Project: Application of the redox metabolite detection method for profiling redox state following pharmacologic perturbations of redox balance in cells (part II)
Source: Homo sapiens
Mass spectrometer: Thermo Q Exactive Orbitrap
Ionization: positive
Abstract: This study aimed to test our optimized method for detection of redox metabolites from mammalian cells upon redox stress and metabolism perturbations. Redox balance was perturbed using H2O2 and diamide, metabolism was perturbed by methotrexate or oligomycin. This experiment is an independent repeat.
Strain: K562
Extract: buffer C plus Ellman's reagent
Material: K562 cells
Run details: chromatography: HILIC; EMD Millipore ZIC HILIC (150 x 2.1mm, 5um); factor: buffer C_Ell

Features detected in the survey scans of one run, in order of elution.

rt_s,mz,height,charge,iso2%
218,97.652,1.6e5,-,-
218,620.434,1.4e5,-,-
218,241.154,1.2e5,-,-
218,449.365,9.5e4,-,-
218,265.179,9.4e4,-,-
218,610.183,8.0e4,-,-
218,147.091,8.0e4,-,-
218,232.149,7.9e4,-,-
218,118.501,7.3e4,-,-
218,114.037,6.7e4,-,-
220,355.111,5.6e5,-,-
220,118.122,5.2e5,-,-
220,283.103,3.8e5,-,-
220,477.999,3.1e5,-,-
220,450.970,1.6e5,-,-
220,79.021,1.5e5,-,-
220,534.010,1.2e5,-,-
220,91.054,9.7e4,-,-
220,233.150,9.3e4,-,-
220,837.616,8.8e4,-,-
220,97.100,7.9e4,-,-
222,150.112,1.1e6,-,-
222,122.096,2.3e5,-,-
222,409.182,2.2e5,-,-
222,533.017,2.0e5,-,-
222,97.651,1.4e5,-,-
222,199.071,1.4e5,-,-
222,264.144,1.3e5,-,-
224,199.027,5.7e5,-,-
224,143.081,4.3e5,-,-
224,523.955,2.0e5,-,-
224,664.017,1.2e5,-,-
224,374.062,1.2e5,-,-
224,181.016,1.2e5,-,-
224,600.059,1.2e5,-,-
224,100.112,1.0e5,-,-
227,502.039,6.1e5,-,-
227,190.107,4.4e5,-,-
227,125.090,3.1e5,-,-
227,88.076,2.9e5,-,-
227,868.885,2.8e5,-,-
227,201.024,2.1e5,-,-
227,125.071,1.6e5,-,-
227,842.659,1.5e5,-,-
227,162.076,1.1e5,-,-
227,97.102,8.9e4,-,-
227,145.170,8.7e4,-,-
227,333.334,7.7e4,-,-
227,203.183,7.5e4,-,-
227,158.081,7.3e4,-,-
227,251.185,7.1e4,-,-
227,155.081,6.7e4,-,-
229,170.096,4.3e5,-,-
229,335.089,3.6e5,-,-
229,331.001,2.9e5,-,-
229,445.927,2.9e5,-,-
229,111.493,2.5e5,-,-
229,131.034,2.3e5,-,-
229,536.165,2.2e5,-,-
229,447.940,2.0e5,-,-
229,312.227,1.6e5,-,-
229,132.102,1.2e5,-,-
229,116.070,1.1e5,-,-
231,445.936,5.2e5,-,-
231,428.950,3.6e5,-,-
231,194.084,2.4e5,-,-
231,731.604,1.7e5,-,-
231,74.097,1.7e5,-,-
231,630.047,1.2e5,-,-
231,285.133,1.1e5,-,-
231,125.036,9.0e4,-,-
231,538.163,8.1e4,-,-
233,446.003,7.7e5,-,-
233,335.084,4.3e5,-,-
233,449.980,3.3e5,-,-
233,412.936,2.6e5,-,-
233,841.947,2.4e5,-,-
233,268.103,1.5e5,-,-
233,532.384,1.4e5,-,-
233,421.333,1.2e5,-,-
233,119.089,9.6e4,-,-
233,245.149,9.6e4,-,-
233,344.227,8.1e4,-,-
233,83.775,8.0e4,-,-
235,213.098,5.6e5,-,-
235,197.128,4.9e5,-,-
235,104.070,3.7e5,-,-
235,214.090,3.7e5,-,-
235,157.170,3.0e5,-,-
237,421.959,1.9e5,-,-
237,420.317,1.7e5,-,-
237,576.409,1.0e5,-,-
237,325.142,8.6e4,-,-
237,91.054,7.2e4,-,-
239,172.060,6.3e5,-,-
239,435.939,3.0e5,-,-
239,689.212,1.8e5,-,-
239,227.102,1.8e5,-,-
239,240.142,1.6e5,-,-
239,171.138,1.6e5,-,-
